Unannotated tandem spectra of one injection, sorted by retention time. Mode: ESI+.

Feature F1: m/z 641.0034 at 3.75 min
mz_values = [602.028,299.140,609.222,355.012,310.086,310.124,313.188,283.101,307.086,363.235,382.142,300.039,280.132,638.321,448.382,588.223,183.080,270.977,418.184,403.117,552.241,604.016,494.056,533.171,219.135,268.091,168.099,334.137]
intensity_values = [100,32,31,30,30,28,27,26,26,26,25,25,25,25,24,23,23,23,22,21,21,21,21,21,20,20,19,19]

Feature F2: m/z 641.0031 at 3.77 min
mz_values = [602.022,603.025,494.057,286.973,385.084,271.121,286.193,350.010,593.237,485.055,328.002,409.172,125.071,497.081,270.110,415.253,318.167,468.173,638.345,352.129,366.189,333.101,371.077,419.136,309.168,639.270,504.121,270.841]
intensity_values = [100,34,19,18,18,18,18,17,17,16,15,15,15,15,15,15,14,14,14,14,14,14,14,13,13,13,12,12]

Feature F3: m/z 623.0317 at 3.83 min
mz_values = [540.006,623.031,477.989,558.018,475.993,393.971,455.988,415.974,413.977,331.953,541.008,351.959,289.943,457.984,478.985,291.939,290.927,353.954,395.967,309.951,269.937,559.016,274.933,311.948,287.949,391.973,329.958]
intensity_values = [100,83,46,38,26,26,24,16,15,14,13,9,8,6,5,5,5,5,5,5,4,4,4,4,4,4,4]

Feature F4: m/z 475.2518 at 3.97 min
mz_values = [475.250,146.060,240.120,264.181,229.092,164.092,213.063,215.039,201.022,183.067,147.068,328.124,246.201,198.007,253.089,176.077,289.103,355.100,365.027,395.119,137.057,414.149,212.082,402.995,279.141,113.066,189.150,256.913]
intensity_values = [100,5,4,3,3,3,3,3,3,3,3,3,3,2,2,2,2,2,2,2,2,2,2,2,2,2,2,2]

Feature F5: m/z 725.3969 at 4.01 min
mz_values = [725.387,723.378,722.413,468.003,201.040,180.105,261.008,120.046,259.092,315.141,362.073,365.136,481.225,218.055,335.188,709.309,286.103,506.275,456.028,175.028,558.015,277.097,380.162,178.118,217.107,294.076,363.072,622.016]
intensity_values = [100,14,11,11,11,10,10,9,9,9,9,9,9,8,7,7,7,7,7,7,7,7,7,7,6,6,6,6]

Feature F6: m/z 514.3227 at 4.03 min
mz_values = [215.126,259.153,260.158,216.134,434.153,127.075,290.140,186.071,223.056,198.127,407.224,331.212,359.130,223.096,242.966,253.080,352.053,372.094,268.136,281.136,327.057,419.700,293.112,261.076,347.025,348.080,125.098,442.903]
intensity_values = [100,29,11,11,10,9,9,9,8,8,8,8,8,8,8,8,7,7,7,7,7,7,7,7,7,7,7,7]

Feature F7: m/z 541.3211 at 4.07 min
mz_values = [215.127,216.132,303.180,259.151,201.087,97.099]
intensity_values = [100,13,10,9,5,5]

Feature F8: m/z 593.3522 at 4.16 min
mz_values = [593.350,187.109,591.349,181.128,591.273,294.075,234.918,542.139,283.129,239.089,346.073,379.146,200.982,322.219,459.251,256.078,378.140,180.065,271.065,295.141,296.133,301.154,393.132,450.118,230.119,331.155,236.058,286.050]
intensity_values = [100,12,12,11,8,8,8,8,8,7,7,7,7,7,7,7,7,7,7,7,7,7,7,6,6,6,6,6]

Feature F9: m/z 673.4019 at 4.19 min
mz_values = [215.130,259.156,216.131,300.134,602.041,203.028,219.030,247.096,622.029,183.029,198.127,200.138,110.057,334.089,280.114,404.166,490.248,291.080,421.092,282.952,198.993,303.184,602.005,256.096,348.000,375.124,218.099,465.207]
intensity_values = [100,19,14,9,8,8,8,8,8,8,8,8,7,7,7,7,7,7,7,7,7,7,7,6,6,6,6,6]

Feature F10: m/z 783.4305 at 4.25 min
mz_values = [783.437,622.040,125.023,426.181,101.060,471.154,216.112,664.425,717.969,128.071,554.229,250.943,753.217,394.216,506.148,426.812,446.143,451.186,194.052,473.092,259.107,644.238,781.218,237.021,371.146,380.162,303.182,536.155]
intensity_values = [100,10,10,10,9,9,8,8,8,7,7,7,7,7,7,7,7,7,6,6,6,6,6,6,6,6,6,6]

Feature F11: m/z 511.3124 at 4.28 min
mz_values = [229.143,211.136,338.982,310.048,161.046,237.090,317.203,355.100,189.169,218.073,230.141,227.163,257.069,258.106,208.059,203.117,210.919,379.126,238.033,271.032,509.209,197.105,97.097,445.235,244.061,371.934,437.045,201.003]
intensity_values = [100,15,10,10,10,9,9,9,8,8,8,7,7,7,7,7,7,7,7,7,7,7,7,6,6,6,6,6]

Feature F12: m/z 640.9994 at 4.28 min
mz_values = [602.016,639.392,161.088,475.028,254.105,227.023,563.228,367.159,151.047,182.025,145.065,260.086,577.079,638.266,99.045,341.027,415.234,504.142,199.144,592.264,228.969,607.199,506.898,177.049,267.120,383.068,493.031,622.156]
intensity_values = [100,32,19,19,18,18,17,16,16,15,15,15,15,15,14,14,14,14,13,13,13,13,12,12,12,12,11,11]

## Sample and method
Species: Actinomycetes
Study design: Actinomycete strains were extracted with different solvents and profiled by LC-MS/MS to mine peptides and other novel compounds. The design compares extracts of several strains and extraction fractions.
Dataset: T ISH SEVEN STRAIN MODELLING
